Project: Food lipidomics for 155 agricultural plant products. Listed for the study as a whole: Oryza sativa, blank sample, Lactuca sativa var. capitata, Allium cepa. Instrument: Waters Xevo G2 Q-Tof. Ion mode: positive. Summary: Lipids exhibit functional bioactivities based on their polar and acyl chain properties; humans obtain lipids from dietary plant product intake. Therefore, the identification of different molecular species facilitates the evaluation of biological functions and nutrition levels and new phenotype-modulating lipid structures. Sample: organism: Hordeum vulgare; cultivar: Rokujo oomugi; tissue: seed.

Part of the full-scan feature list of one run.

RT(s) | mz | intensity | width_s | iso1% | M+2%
185 | 111.082 | 6.9e2 | 10 | - | -
185 | 171.099 | 1.0e3 | 9 | - | -
185 | 213.112 | 1.0e3 | 31 | - | -
185 | 251.183 | 9.5e2 | 7 | - | -
185 | 262.168 | 8.4e2 | 5 | - | -
185 | 284.296 | 7.2e2 | 2 | - | -
185 | 195.132 | 9.7e2 | 5 | - | -
185 | 793.581 | 9.6e2 | 2 | - | -
185 | 121.123 | 9.1e2 | 23 | - | -
185 | 139.075 | 9.1e2 | 8 | - | -
185 | 441.372 | 8.2e2 | 4 | - | -
185 | 283.155 | 7.1e2 | 2 | - | -
186 | 139.041 | 1.2e3 | 6 | - | -
186 | 187.098 | 6.9e2 | 4 | - | -
186 | 997.772 | 6.5e2 | 3 | - | -
186 | 665.500 | 1.8e3 | 10 | - | -
186 | 425.304 | 1.5e3 | 3 | 33 | -
186 | 155.070 | 6.9e2 | 13 | - | -
186 | 119.091 | 6.5e2 | 43 | - | -
186 | 579.458 | 5.7e2 | 3 | - | -
187 | 211.133 | 1.6e3 | 54 | - | -
187 | 427.356 | 1.6e3 | 3 | - | -
187 | 709.476 | 1.2e3 | 6 | - | -
187 | 836.529 | 8.4e2 | 6 | - | -
187 | 129.107 | 7.1e2 | 9 | - | -
187 | 195.121 | 6.8e2 | 11 | - | -
189 | 209.081 | 1.1e3 | 9 | - | -
189 | 495.427 | 1.1e3 | 5 | - | -
189 | 948.622 | 9.9e2 | 5 | - | -
189 | 153.094 | 8.9e2 | 4 | - | -
189 | 241.143 | 7.7e2 | 9 | - | -
189 | 183.108 | 7.2e2 | 10 | - | -
189 | 243.122 | 7.2e2 | 7 | - | -
189 | 225.108 | 6.3e2 | 9 | - | -
191 | 183.099 | 1.6e3 | 8 | - | -
191 | 262.163 | 1.4e3 | 9 | - | -
191 | 665.518 | 6.0e2 | 9 | - | -
192 | 429.240 | 1.9e3 | 9 | 23 | -
192 | 450.350 | 1.3e3 | 8 | - | -
192 | 524.395 | 1.1e3 | 9 | - | -
